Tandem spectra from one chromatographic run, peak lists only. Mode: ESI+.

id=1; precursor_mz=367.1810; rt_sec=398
m/z, Int.
109.0680, 35
112.1130, 100
113.1151, 38
126.1324, 33
134.0969, 37
196.2059, 65
247.0897, 33
309.2059, 33
350.2402, 35
367.1832, 33

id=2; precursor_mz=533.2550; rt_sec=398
m/z, Int.
112.1122, 10
112.1191, 7
197.0828, 7
420.2582, 6
433.2050, 12
447.2213, 7
482.2411, 6
515.2645, 7
515.3442, 6
533.2512, 100

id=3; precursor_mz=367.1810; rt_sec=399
m/z, Int.
112.1125, 96
126.1274, 37
133.1061, 29
149.0928, 32
196.2070, 100
307.1928, 29
349.2621, 28
350.1506, 26
350.2483, 26
367.1800, 64

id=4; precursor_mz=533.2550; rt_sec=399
m/z, Int.
104.1104, 54
112.1148, 100
112.1193, 55
114.0922, 67
114.1003, 69
194.1202, 62
293.1909, 73
333.1951, 62
438.2643, 59
504.8026, 57

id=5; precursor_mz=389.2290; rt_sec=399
m/z, Int.
277.1317, 8
307.1532, 8
307.1790, 100
308.1737, 9
308.1860, 9
331.1509, 8
331.1916, 8
349.1677, 10
349.1927, 8
349.2071, 9

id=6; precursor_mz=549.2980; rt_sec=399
m/z, Int.
112.1137, 65
179.1061, 39
214.1729, 69
277.2522, 41
317.1863, 100
324.1693, 42
335.1479, 39
423.2283, 44
473.3469, 82
532.2582, 61

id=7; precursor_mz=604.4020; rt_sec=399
m/z, Int.
89.0630, 62
117.0934, 58
133.0845, 100
133.0921, 91
147.1122, 69
177.1131, 97
207.0709, 39
537.3259, 58
549.5488, 50
586.3554, 42

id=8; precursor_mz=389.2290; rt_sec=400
m/z, Int.
112.1122, 12
123.0850, 16
178.0720, 11
201.0282, 13
280.2306, 11
290.2130, 23
307.1782, 100
307.2135, 13
333.1769, 14
349.1938, 22

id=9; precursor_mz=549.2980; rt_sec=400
m/z, Int.
207.0708, 39
265.1094, 39
317.1877, 91
317.1989, 100
348.1852, 42
380.7675, 44
393.1053, 49
462.2667, 39
491.2901, 44
496.3401, 65

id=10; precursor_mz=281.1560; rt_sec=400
m/z, Int.
55.0551, 7
83.0825, 16
83.0892, 34
89.0348, 100
107.0850, 5
109.1016, 7
119.0897, 5
123.0800, 5
137.0972, 19
171.1111, 9

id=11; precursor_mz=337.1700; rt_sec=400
m/z, Int.
112.1164, 64
119.0911, 50
137.0973, 33
255.1648, 45
256.1741, 59
256.2201, 38
275.2014, 100
276.2072, 33
279.1621, 89
279.2084, 36

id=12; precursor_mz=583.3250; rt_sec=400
m/z, Int.
303.1671, 100
303.1884, 6
304.1700, 12

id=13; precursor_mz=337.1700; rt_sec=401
m/z, Int.
107.0838, 24
125.0984, 28
173.0698, 44
179.1106, 33
195.1035, 25
255.1538, 100
256.1659, 27
256.2297, 24
275.2018, 26
319.1869, 44

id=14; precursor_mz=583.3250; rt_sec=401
m/z, Int.
112.1135, 5
303.1669, 100
303.2112, 4
304.1708, 10
499.8079, 5
569.8749, 4
583.3319, 25

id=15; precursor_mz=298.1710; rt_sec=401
m/z, Int.
97.0308, 6
99.0450, 100
114.0553, 25
125.0244, 18
135.0891, 5
142.0502, 14
196.1352, 45
217.1721, 41
224.1266, 16
224.1363, 11

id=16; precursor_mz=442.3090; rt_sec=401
m/z, Int.
59.0526, 31
112.1096, 18
112.1166, 15
117.0893, 100
117.0966, 18
135.1191, 24
175.1379, 16
212.1585, 21
229.1566, 21
360.2292, 20

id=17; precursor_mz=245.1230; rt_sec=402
m/z, Int.
67.0573, 13
91.0536, 23
93.0685, 11
109.1058, 28
135.0860, 16
137.0982, 100
163.0893, 19
169.1032, 10
185.1241, 11
227.1490, 11

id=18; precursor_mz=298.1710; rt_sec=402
m/z, Int.
83.0875, 10
97.0287, 14
99.0447, 100
114.0531, 19
114.0610, 9
125.0228, 15
142.0514, 14
196.1335, 36
217.1718, 25
224.1277, 32

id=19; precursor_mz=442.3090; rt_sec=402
m/z, Int.
59.0483, 34
59.0530, 38
112.1108, 49
114.0900, 28
117.0920, 100
149.0995, 26
207.0682, 20
233.1748, 22
361.1037, 27
399.6583, 19

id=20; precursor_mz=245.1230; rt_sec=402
m/z, Int.
81.0689, 15
91.0547, 20
107.0862, 20
109.1001, 39
119.0946, 15
131.0896, 18
133.1020, 16
137.0983, 100
142.0845, 16
157.1033, 19

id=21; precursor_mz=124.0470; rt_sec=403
m/z, Int.
77.0389, 100
78.0346, 8
79.0560, 49
80.0575, 6
106.0630, 32
106.0691, 13

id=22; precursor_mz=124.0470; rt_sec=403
m/z, Int.
65.0370, 5
77.0397, 100
79.0518, 15
79.0582, 17
80.0547, 13
81.0588, 5
89.0385, 5
96.0796, 5
106.0659, 15

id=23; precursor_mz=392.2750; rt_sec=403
m/z, Int.
149.0213, 4
149.0333, 7
292.2281, 49
293.2277, 6
310.2393, 100
311.1683, 5
311.2378, 11
335.1812, 10
351.2185, 4
375.2196, 7

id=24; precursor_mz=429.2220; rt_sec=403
m/z, Int.
149.0983, 59
191.1074, 25
197.1160, 24
201.1637, 43
215.1447, 27
229.1581, 75
247.1721, 64
257.1531, 52
275.1667, 100
411.2503, 37

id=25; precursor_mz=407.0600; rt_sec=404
m/z, Int.
198.9675, 58
242.9549, 100
261.1552, 9
319.2220, 16
325.0281, 22
325.0422, 24
347.1832, 9
349.1984, 11
389.2335, 21
390.2388, 10

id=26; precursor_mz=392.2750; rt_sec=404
m/z, Int.
112.1164, 13
149.0248, 20
159.1187, 7
207.0696, 14
210.1449, 9
292.2287, 48
310.2381, 100
311.2403, 19
335.1882, 24
375.2142, 9

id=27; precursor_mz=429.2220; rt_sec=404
m/z, Int.
149.0948, 34
201.1648, 48
219.1055, 36
229.1581, 100
247.1653, 38
247.1788, 49
257.1605, 45
275.1657, 70
411.2380, 56
412.2465, 31

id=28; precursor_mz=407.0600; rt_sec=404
m/z, Int.
198.9662, 53
242.9561, 100
279.1457, 7
319.1827, 8
319.2242, 26
325.0337, 49
345.2406, 11
349.1926, 11
349.2082, 13
389.2415, 14

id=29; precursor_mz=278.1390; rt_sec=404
m/z, Int.
150.0918, 95
178.0865, 9
196.1305, 5
196.1458, 4
201.0466, 100
232.1725, 9
260.1635, 11

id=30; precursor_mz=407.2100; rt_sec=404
m/z, Int.
112.1133, 13
198.9688, 20
242.9552, 39
319.2272, 26
325.0339, 21
325.2029, 14
345.2523, 12
349.1981, 29
389.2306, 14
407.2064, 100

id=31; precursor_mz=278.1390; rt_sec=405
m/z, Int.
107.0848, 4
108.0869, 5
136.0763, 4
150.0927, 72
178.0901, 4
196.1341, 12
201.0475, 100
232.1660, 4
232.1772, 6
260.1662, 8

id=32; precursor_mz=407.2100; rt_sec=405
m/z, Int.
112.1145, 36
198.9690, 31
242.9544, 45
319.2244, 100
325.0328, 26
345.2387, 44
349.1760, 28
349.2011, 73
361.2429, 30
389.2315, 50

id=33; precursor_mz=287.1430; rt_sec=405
m/z, Int.
205.0952, 100

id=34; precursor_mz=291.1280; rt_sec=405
m/z, Int.
93.0695, 67
95.0936, 41
107.0877, 44
131.0856, 41
143.0890, 52
147.0797, 43
149.0969, 46
154.0509, 100
175.0817, 44
213.0923, 51

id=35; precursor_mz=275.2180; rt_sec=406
m/z, Int.
105.0689, 7
111.0928, 56
150.1034, 6
153.0692, 5
193.1706, 100
194.1789, 10
217.1760, 6
230.1016, 8
232.1073, 5
232.1187, 7

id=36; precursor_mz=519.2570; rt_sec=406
m/z, Int.
149.0240, 14
207.0840, 25
230.1648, 15
279.1315, 20
327.1943, 15
419.2260, 100
420.2137, 15
433.2412, 48
483.3047, 15
502.3900, 14

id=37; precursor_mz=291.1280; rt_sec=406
m/z, Int.
95.0887, 50
107.0860, 57
123.0763, 52
135.0801, 61
137.0334, 66
137.1032, 84
151.0777, 71
154.0476, 53
203.1314, 50
273.1992, 100

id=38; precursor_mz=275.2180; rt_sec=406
m/z, Int.
94.0681, 4
107.0845, 6
111.0915, 51
119.0863, 5
128.0662, 4
131.0874, 4
193.1708, 100
194.1727, 6
203.0864, 4
248.1021, 6

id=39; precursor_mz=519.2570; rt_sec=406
m/z, Int.
112.1130, 23
265.1031, 16
265.1173, 16
279.1349, 24
419.2268, 100
420.2286, 12
433.2401, 31
434.2705, 10
455.3614, 10
501.2704, 14

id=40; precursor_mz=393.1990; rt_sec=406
m/z, Int.
112.1131, 30
292.2303, 30
293.2293, 84
311.1739, 30
311.2375, 61
311.2519, 48
312.2529, 52
331.2265, 31
335.1839, 100
375.2090, 82

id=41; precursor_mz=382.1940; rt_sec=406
m/z, Int.
99.0484, 64
112.1191, 100
166.0982, 49
216.0668, 49
236.0549, 65
300.1968, 48
301.1829, 98
301.1969, 71
323.1844, 44
365.2316, 74

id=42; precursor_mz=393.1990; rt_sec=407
m/z, Int.
100.1121, 15
123.1197, 16
293.2297, 72
310.2362, 20
310.2495, 18
311.2419, 100
331.2254, 15
335.1827, 58
375.2171, 50
376.2179, 18

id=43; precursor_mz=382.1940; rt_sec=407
m/z, Int.
100.1150, 51
112.1119, 100
135.0793, 57
205.1620, 45
256.1021, 42
300.1784, 41
301.1852, 56
325.2337, 40
364.2150, 68
382.1972, 43

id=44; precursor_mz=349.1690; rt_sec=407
m/z, Int.
111.0860, 12
119.0842, 12
222.1314, 13
223.1509, 13
261.1847, 32
291.1577, 100
292.1609, 17
303.1964, 28
331.1931, 24
332.1870, 12

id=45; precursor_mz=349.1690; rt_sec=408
m/z, Int.
79.0537, 18
123.0444, 21
250.2253, 21
261.1865, 77
291.1577, 100
292.1630, 24
303.1969, 57
304.2039, 18
321.1595, 17
331.1939, 50

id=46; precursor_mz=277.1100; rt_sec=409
m/z, Int.
79.0563, 56
93.0712, 72
93.0804, 35
107.0772, 37
119.0856, 100
120.0890, 35
133.1012, 65
161.0938, 50
190.1171, 33
201.0474, 43

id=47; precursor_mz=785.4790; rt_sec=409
m/z, Int.
369.1723, 1
640.5801, 1
785.4866, 100

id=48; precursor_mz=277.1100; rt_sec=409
m/z, Int.
91.0580, 75
93.0706, 53
105.0653, 52
107.0887, 53
119.0908, 100
125.0953, 87
133.1005, 50
146.0972, 52
161.0932, 58
189.1745, 61

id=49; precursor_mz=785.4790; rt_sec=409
m/z, Int.
776.4274, 1
785.4861, 100

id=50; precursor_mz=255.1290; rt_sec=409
m/z, Int.
109.1011, 100
111.0792, 39
125.0973, 46
137.0970, 42
139.0757, 49
149.1334, 80
151.1511, 36
167.1429, 51
227.1686, 61
240.1758, 36

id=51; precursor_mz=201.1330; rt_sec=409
m/z, Int.
105.0701, 16
119.0868, 25
129.0681, 25
143.0859, 22
144.0929, 59
145.1028, 22
157.1017, 44
159.1168, 80
171.1189, 100
172.1238, 26

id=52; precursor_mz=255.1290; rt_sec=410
m/z, Int.
107.0864, 36
109.1002, 100
125.0971, 28
139.0753, 29
149.1336, 59
151.1480, 31
167.1431, 37
195.1401, 29
227.1681, 40
241.1821, 30

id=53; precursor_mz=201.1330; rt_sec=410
m/z, Int.
105.0719, 36
128.0643, 40
129.0690, 32
143.0874, 66
144.0904, 30
145.1027, 40
157.1005, 66
159.1127, 43
159.1204, 31
171.1163, 100

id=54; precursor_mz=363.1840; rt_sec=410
m/z, Int.
135.0791, 13
235.1299, 45
236.1390, 13
261.1807, 18
263.1399, 25
275.2001, 15
303.1578, 17
345.2057, 89
346.2076, 15
363.1836, 100

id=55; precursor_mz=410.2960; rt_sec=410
m/z, Int.
121.1035, 76
126.1266, 67
140.1096, 66
179.1119, 65
210.1506, 85
296.2209, 100
297.2309, 71
392.2435, 66
393.2343, 67
393.2739, 74

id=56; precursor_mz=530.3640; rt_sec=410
m/z, Int.
59.0479, 27
101.0605, 32
103.0765, 81
103.0813, 27
117.0898, 46
147.1006, 29
161.1125, 25
161.1217, 70
355.1047, 21
530.3622, 100

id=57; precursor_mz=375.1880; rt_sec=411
m/z, Int.
123.0796, 19
219.1008, 23
275.2127, 43
293.1658, 56
293.2206, 30
293.2339, 38
294.2064, 20
294.2211, 24
317.1765, 100
357.1988, 20

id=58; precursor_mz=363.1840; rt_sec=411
m/z, Int.
112.1126, 25
235.1228, 52
235.1345, 66
303.1661, 26
305.1735, 100
317.1721, 22
345.1987, 61
345.2148, 58
346.2213, 23
363.1837, 96

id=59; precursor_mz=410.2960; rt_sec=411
m/z, Int.
112.1126, 65
196.1702, 39
224.2044, 75
238.2200, 45
296.2233, 71
353.2147, 33
353.2351, 50
393.2250, 59
393.2484, 31
410.2960, 100

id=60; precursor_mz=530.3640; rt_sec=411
m/z, Int.
101.0618, 18
103.0763, 73
112.1099, 17
117.0887, 56
147.1011, 31
161.1200, 52
205.1404, 15
219.1613, 20
425.2504, 15
530.3692, 100

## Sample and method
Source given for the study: cover crops
Preparation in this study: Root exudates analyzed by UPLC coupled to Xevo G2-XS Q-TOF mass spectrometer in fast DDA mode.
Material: root exudate
Title: CoverCrop RootExudates LCMS/MS DDA
